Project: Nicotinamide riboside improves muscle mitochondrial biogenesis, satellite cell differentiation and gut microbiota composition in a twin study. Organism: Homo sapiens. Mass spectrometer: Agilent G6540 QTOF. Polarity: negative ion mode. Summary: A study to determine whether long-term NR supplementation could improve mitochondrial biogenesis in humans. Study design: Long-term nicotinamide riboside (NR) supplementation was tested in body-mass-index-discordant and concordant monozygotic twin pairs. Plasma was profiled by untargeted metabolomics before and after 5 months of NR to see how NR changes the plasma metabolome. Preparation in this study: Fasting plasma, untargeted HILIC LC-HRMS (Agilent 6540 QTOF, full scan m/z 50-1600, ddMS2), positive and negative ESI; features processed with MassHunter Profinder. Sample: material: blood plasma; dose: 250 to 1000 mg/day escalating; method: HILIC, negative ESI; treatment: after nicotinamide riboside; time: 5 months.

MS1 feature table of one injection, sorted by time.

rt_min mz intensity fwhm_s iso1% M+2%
2.50 550.995 1.2e3 18 - -
2.50 448.997 1.2e3 40 - -
2.50 180.989 1.2e3 12 - -
2.50 530.997 1.2e3 18 - -
2.50 753.000 1.2e3 5 - -
2.50 346.993 1.1e3 15 - -
2.50 304.997 1.1e3 7 - -
2.50 765.001 1.1e3 55 - -
2.50 779.013 1.1e3 4 - -
2.50 759.004 1.1e3 9 - -
2.50 875.005 1.0e3 24 - -
2.50 742.995 1.0e3 7 - -
2.50 330.992 9.8e2 7 - -
2.51 294.988 1.6e3 24 - -
2.51 430.993 1.6e3 9 - -
2.51 422.996 1.5e3 32 - -
2.51 538.995 1.5e3 43 - -
2.51 322.995 1.5e3 17 - -
2.51 512.996 1.4e3 7 - -
2.51 432.995 1.4e3 35 - -
2.51 380.990 1.4e3 13 - -
2.51 446.996 1.4e3 28 - -
2.51 566.997 1.3e3 44 - -
2.51 534.995 1.3e3 74 - -
2.51 592.998 1.3e3 25 - -
2.51 560.996 1.3e3 18 - -
2.51 576.996 1.3e3 12 - -
2.51 498.995 1.3e3 20 - -
2.51 699.000 1.3e3 46 - -
2.51 659.000 1.3e3 54 - -
2.51 306.996 1.2e3 6 - -
2.51 414.995 1.2e3 20 - -
2.51 602.995 1.2e3 41 - -
2.51 681.000 1.2e3 34 - -
2.51 558.993 1.2e3 18 - -
2.51 630.999 1.2e3 29 - -
2.51 332.997 1.2e3 52 - -
2.51 595.001 1.2e3 16 - -
2.51 749.000 1.2e3 46 - -
2.51 316.989 1.1e3 4 - -
2.51 290.992 1.1e3 12 - -
2.51 647.003 1.1e3 23 - -
2.51 666.998 1.0e3 32 - -
2.51 718.998 1.0e3 31 - -
2.51 840.998 1.0e3 24 - -
2.52 318.985 1.6e3 6 - -
2.52 228.992 1.5e3 26 - -
2.52 426.990 1.4e3 39 - -
2.52 394.987 1.4e3 32 - -
2.52 619.000 1.3e3 51 - -
2.52 622.995 1.3e3 44 - -
2.52 474.993 1.3e3 45 - -
2.52 510.997 1.3e3 50 - -
2.52 701.001 1.3e3 72 - -
2.52 480.995 1.3e3 9 - -
2.52 526.996 1.2e3 48 - -
2.52 529.001 1.2e3 7 - -
2.52 610.994 1.2e3 15 - -
2.52 664.998 1.2e3 70 - -
2.52 586.995 1.2e3 4 - -
2.52 514.998 1.1e3 27 - -
2.52 248.961 1.1e3 25 - -
2.52 679.002 1.1e3 49 - -
2.52 621.004 1.1e3 6 - -
2.52 312.989 1.0e3 8 - -
2.52 751.000 9.6e2 41 - -
2.54 518.995 1.5e3 42 - -
2.54 490.991 1.4e3 13 - -
2.54 478.998 1.4e3 28 - -
2.54 504.997 1.3e3 81 - -
2.54 588.997 1.3e3 103 - -
2.54 420.994 1.3e3 37 - -
2.54 579.004 1.2e3 5 - -
2.54 627.000 1.2e3 38 - -
2.54 689.003 1.1e3 13 - -
2.54 719.012 1.1e3 4 - -
2.54 185.032 9.9e2 9 - -
2.55 402.994 1.5e3 38 - -
2.55 452.995 1.4e3 34 - -
2.55 466.999 1.4e3 18 - -
2.55 686.999 1.3e3 66 - -
2.55 671.002 1.2e3 31 - -
2.55 462.992 1.2e3 38 - -
2.55 638.998 1.1e3 19 - -
2.55 691.000 1.1e3 38 - -
2.55 793.003 1.1e3 40 - -
2.56 368.989 1.4e3 20 - -
2.56 370.995 1.4e3 15 - -
2.56 656.999 1.3e3 40 - -
2.56 476.992 1.3e3 31 - -
2.56 334.992 1.2e3 9 - -
2.56 250.994 1.2e3 29 - -
2.56 693.003 1.1e3 30 - -
2.56 790.997 1.0e3 13 - -
2.58 298.999 1.1e3 4 - -
2.58 697.008 1.0e3 8 - -
2.58 286.992 1.0e3 21 - -
2.59 578.997 1.2e3 14 - -
2.59 775.003 9.9e2 49 - -
2.60 454.997 1.3e3 21 - -
2.60 673.001 1.0e3 7 - -
2.61 554.998 1.3e3 21 - -
2.61 338.996 1.3e3 10 - -
2.62 504.993 1.3e3 4 - -
2.62 470.994 1.2e3 9 - -
2.62 396.990 1.2e3 6 - -
2.62 404.997 1.2e3 16 - -
2.62 699.004 1.2e3 4 - -
2.62 378.999 1.0e3 4 - -
2.63 304.989 1.2e3 5 - -
2.63 424.991 1.1e3 11 - -
2.63 759.005 1.0e3 24 - -
2.63 905.006 9.9e2 61 - -
2.63 771.004 9.8e2 45 - -
2.64 382.995 1.2e3 13 - -
2.65 580.997 1.2e3 51 - -
2.65 415.001 1.2e3 4 - -
2.65 630.990 1.2e3 15 - -
2.65 316.994 1.1e3 7 - -
2.65 119.036 1.1e3 15 - -
2.65 348.992 1.1e3 7 - -
2.66 522.996 1.5e3 52 - -
2.66 827.006 1.3e3 47 - -
2.66 390.993 1.3e3 5 - -
2.66 600.995 1.2e3 51 - -
2.66 496.995 1.2e3 7 - -
2.66 336.993 1.2e3 7 - -
2.66 456.989 1.2e3 5 - -
2.66 340.998 1.1e3 9 - -
2.66 594.993 1.1e3 6 - -
2.67 318.988 1.4e3 13 - -
2.67 685.005 1.1e3 4 - -
2.67 608.993 1.0e3 9 - -
2.67 815.002 9.8e2 59 - -
2.67 611.002 9.8e2 16 - -
2.68 569.000 1.3e3 43 - -
2.68 284.995 1.1e3 12 - -
2.68 538.995 1.1e3 34 - -
2.69 634.998 1.4e3 64 - -
2.69 230.989 1.3e3 30 - -
2.69 442.994 1.1e3 11 - -
2.70 506.994 1.3e3 42 - -
2.70 729.000 1.1e3 11 - -
2.70 805.001 1.1e3 40 - -
2.70 576.999 1.0e3 9 - -
2.71 450.991 1.4e3 13 - -
2.71 554.995 1.2e3 6 - -
2.71 336.988 1.1e3 7 - -
2.71 623.000 1.1e3 5 - -
2.71 639.007 1.1e3 2 - -
2.71 312.992 1.1e3 13 - -
2.72 396.993 1.3e3 26 - -
2.72 372.996 1.3e3 9 - -
2.72 779.004 1.1e3 12 - -
2.72 809.006 1.1e3 13 - -
2.72 684.996 1.0e3 5 - -
2.72 320.994 1.0e3 9 - -
2.72 652.993 9.9e2 12 - -
2.72 608.999 9.7e2 10 - -
2.73 352.992 1.0e3 8 - -
2.73 601.004 9.8e2 5 - -
2.74 616.999 1.5e3 39 - -
2.74 330.996 1.3e3 13 - -
2.74 404.991 1.2e3 6 - -
2.74 334.989 1.1e3 10 - -
2.75 324.992 1.5e3 78 - -
2.75 697.000 1.2e3 16 - -
2.75 681.003 1.2e3 12 - -
2.75 568.993 1.1e3 6 - -
2.76 610.992 1.2e3 6 - -
2.76 712.999 1.2e3 39 32 -
2.76 500.994 1.2e3 14 - -
2.76 785.004 1.1e3 39 - -
2.76 709.003 1.1e3 28 - -
2.77 570.996 1.2e3 42 - -
2.77 478.998 1.1e3 12 - -
2.78 566.991 1.1e3 3 - -
2.79 436.995 1.5e3 56 - -
2.79 348.997 1.3e3 15 - -
2.79 654.996 1.2e3 18 - -
2.79 236.980 1.0e3 10 - -
2.80 342.987 1.3e3 11 - -
2.80 340.999 1.2e3 4 - -
2.80 410.988 1.1e3 11 - -
2.80 871.004 1.0e3 34 - -
2.81 372.997 1.2e3 7 - -
2.81 444.992 1.2e3 6 - -
2.81 380.994 1.1e3 20 - -
2.81 587.001 1.1e3 39 - -
2.81 312.993 1.0e3 24 - -
2.82 510.994 1.4e3 29 - -
2.82 801.004 9.9e2 26 - -
2.83 306.998 1.6e3 18 - -
2.83 378.998 1.3e3 18 - -
2.83 531.002 1.2e3 11 - -
2.83 242.991 1.1e3 29 - -
2.83 576.995 1.1e3 29 - -
2.83 417.000 1.1e3 10 - -
2.83 460.991 9.6e2 6 - -
2.84 438.993 1.3e3 9 - -
2.84 430.995 1.2e3 26 - -
2.84 274.992 1.1e3 34 - -
2.84 707.001 1.1e3 24 - -
2.84 316.991 1.1e3 8 - -
2.84 364.989 1.1e3 10 - -
2.84 595.000 1.0e3 9 - -
2.84 354.996 9.7e2 6 - -
2.85 416.992 1.3e3 7 - -
2.85 428.993 1.1e3 35 - -
2.85 725.000 9.9e2 26 - -
2.85 703.001 9.9e2 22 - -
2.86 300.993 1.5e3 42 - -
2.86 194.991 1.4e3 6 - -
2.86 528.995 1.2e3 17 - -
2.86 558.992 1.1e3 10 - -
2.86 446.990 1.1e3 12 - -
2.86 743.003 1.1e3 43 - -
2.86 811.002 1.1e3 33 - -
2.86 656.993 9.8e2 9 - -
2.87 452.996 1.5e3 32 - -
2.87 584.993 1.2e3 5 - -
2.87 486.992 1.2e3 7 - -
2.87 560.999 1.2e3 9 - -
2.87 484.994 1.1e3 5 - -
2.87 578.995 1.0e3 16 - -
2.87 789.002 9.8e2 31 - -
2.87 340.994 9.6e2 7 - -
2.88 392.992 1.4e3 21 - -
2.88 717.004 1.2e3 16 - -
2.88 344.983 1.2e3 14 - -
2.88 348.993 1.1e3 20 - -
2.88 564.996 1.1e3 30 - -
2.88 691.002 1.0e3 6 - -
2.88 685.003 1.0e3 20 - -
2.88 623.003 1.0e3 7 - -
2.88 463.001 9.7e2 3 - -
2.89 422.998 1.4e3 21 - -
2.89 268.986 1.4e3 5 - -
2.89 362.991 1.2e3 4 - -
2.89 418.988 1.2e3 8 - -
2.89 773.007 1.1e3 9 - -
2.89 669.002 1.1e3 24 - -
2.89 412.992 1.1e3 14 - -
2.89 228.993 1.0e3 3 - -
2.89 754.997 9.8e2 9 - -
2.89 670.998 9.7e2 15 - -
2.90 548.996 1.5e3 45 - -
2.90 226.995 1.4e3 27 - -
2.90 518.990 1.2e3 10 - -
2.90 652.997 1.2e3 9 - -
2.90 512.994 1.2e3 26 - -
2.90 496.998 1.1e3 24 - -
2.90 354.988 1.1e3 8 - -
2.90 320.994 1.1e3 6 - -
2.90 599.001 1.1e3 8 - -
2.90 700.991 1.0e3 4 - -
2.90 740.998 1.0e3 23 - -
2.90 648.996 9.6e2 10 - -
2.91 490.996 1.5e3 40 - -
2.91 488.993 1.4e3 24 - -
2.91 715.001 1.3e3 50 - -
2.91 250.992 1.3e3 7 - -
2.91 823.002 1.1e3 78 - -
2.91 494.994 1.1e3 26 - -
2.91 606.995 1.0e3 10 - -
2.92 248.962 1.4e3 27 - -
2.92 581.002 1.2e3 5 - -
2.92 532.996 1.2e3 29 - -
2.92 847.005 1.1e3 18 - -
2.92 296.994 1.1e3 21 - -
2.92 593.004 1.0e3 6 - -
2.92 476.990 1.0e3 19 - -
2.92 684.989 9.7e2 12 - -
2.92 859.005 9.7e2 37 - -
2.93 426.990 1.4e3 30 - -
2.93 316.991 1.2e3 23 - -
2.93 336.989 1.2e3 18 - -
2.93 346.993 1.1e3 15 - -
2.93 444.991 1.1e3 18 - -
2.93 695.000 1.1e3 32 - -
2.93 753.005 1.1e3 29 - -
2.93 480.996 1.1e3 21 - -
2.94 394.990 1.5e3 17 - -
2.94 502.995 1.3e3 50 - -
2.94 536.995 1.3e3 7 - -
2.94 519.001 1.1e3 6 - -
2.94 378.992 1.1e3 12 - -
2.94 640.996 1.1e3 17 - -
2.94 524.990 1.0e3 10 - -
2.94 660.992 9.6e2 6 - -
2.94 238.997 9.6e2 6 - -
2.95 382.995 1.3e3 9 - -
2.95 352.991 1.3e3 15 - -
2.95 298.994 1.1e3 10 - -
2.95 421.001 1.0e3 4 - -
2.96 400.994 1.3e3 23 - -
2.96 615.002 1.1e3 6 - -
2.96 783.003 9.9e2 12 - -
2.97 464.992 1.3e3 9 - -
2.97 362.987 1.0e3 7 - -
2.97 302.992 1.0e3 6 - -
2.97 674.992 9.7e2 5 - -
2.98 450.995 1.4e3 20 - -
2.98 436.989 1.3e3 8 - -
2.98 486.996 1.3e3 15 - -
2.98 458.987 1.2e3 9 - -
2.98 528.266 1.2e3 9 - -
2.98 482.989 1.1e3 5 - -
2.98 737.000 1.1e3 18 - -
2.98 809.004 9.8e2 15 - -
2.98 704.997 9.7e2 33 - -
2.99 579.000 1.3e3 17 - -
2.99 388.995 1.3e3 27 - -
2.99 320.997 1.1e3 4 - -
2.99 292.989 1.0e3 32 - -
2.99 456.989 1.0e3 4 - -
2.99 698.997 9.9e2 27 - -
2.99 651.007 9.8e2 5 - -
3.00 462.992 1.3e3 12 - -
3.00 654.996 1.1e3 15 - -
3.00 410.995 9.8e2 17 - -
3.00 645.001 9.7e2 10 - -
3.01 454.997 1.3e3 17 - -
3.01 596.999 1.3e3 56 - -
3.01 674.999 1.2e3 13 - -
3.01 612.995 1.1e3 11 - -
3.02 244.987 1.4e3 12 - -
3.02 668.995 1.2e3 5 - -
3.02 662.998 1.1e3 18 - -
3.02 1033.992 1.1e3 49 - -
3.02 625.000 9.6e2 15 - -
3.03 258.996 1.1e3 14 - -
3.03 594.996 1.1e3 22 - -
3.03 666.999 1.1e3 17 - -
3.03 502.990 1.0e3 2 - -
3.03 606.999 9.6e2 7 - -
3.03 649.004 9.6e2 13 - -
3.03 795.004 9.5e2 18 - -
3.04 334.993 1.3e3 10 - -
3.04 400.990 1.3e3 12 - -
3.04 677.001 1.2e3 31 - -
3.04 495.000 1.2e3 10 - -
3.04 256.988 1.1e3 7 - -
3.04 697.000 1.1e3 13 - -
3.04 302.990 1.0e3 9 - -
3.04 560.993 1.0e3 9 - -
3.05 370.995 1.3e3 34 - -
3.05 630.999 1.3e3 24 - -
3.05 566.999 1.3e3 24 - -
3.05 288.996 1.2e3 10 - -
3.05 777.004 1.1e3 51 - -
3.05 306.995 1.1e3 9 - -
3.05 611.000 1.1e3 13 - -
3.05 242.990 1.1e3 6 - -
3.05 526.990 1.0e3 8 - -
3.05 829.004 1.0e3 35 - -
3.05 598.999 1.0e3 15 - -
3.05 570.995 9.8e2 7 - -
3.05 815.000 9.8e2 12 - -
3.05 180.973 9.6e2 9 - -
3.06 498.998 1.3e3 34 - -
3.06 508.997 1.2e3 12 - -
3.06 653.000 1.0e3 10 - -
3.06 290.995 1.0e3 3 - -
3.06 678.996 9.6e2 12 - -
3.08 372.995 1.5e3 17 - -
3.08 562.994 1.3e3 20 - -
3.08 340.996 1.3e3 7 - -
3.08 430.988 1.1e3 7 - -
3.08 532.990 1.1e3 4 - -
3.08 620.997 9.9e2 24 - -
3.08 713.010 9.9e2 10 - -
3.09 436.996 1.5e3 14 - -
3.09 344.988 1.4e3 9 - -
3.09 392.989 1.4e3 11 - -
3.09 404.995 1.2e3 25 - -
3.09 634.996 1.2e3 12 - -
3.09 398.993 1.1e3 6 - -
3.09 234.984 9.9e2 7 - -
3.10 484.996 1.4e3 15 - -
3.10 466.998 1.4e3 17 - -
3.10 438.995 1.4e3 20 - -
3.10 648.996 1.3e3 6 - -
3.10 391.000 1.2e3 12 - -
3.10 568.996 1.2e3 17 - -
3.10 503.001 1.1e3 4 - -
3.10 580.994 1.1e3 18 - -
3.10 873.003 1.1e3 22 - -
3.10 531.000 1.1e3 9 - -
3.11 416.998 1.4e3 14 - -
3.11 370.999 1.1e3 4 - -
3.11 280.987 1.1e3 6 - -
3.11 250.994 1.0e3 9 - -
3.11 606.994 1.0e3 7 - -
3.11 306.991 1.0e3 4 - -
3.11 384.988 9.8e2 5 - -
3.11 710.999 9.6e2 9 - -
3.12 536.998 1.0e3 12 - -
3.12 588.991 1.0e3 2 - -
3.12 592.993 1.0e3 8 - -
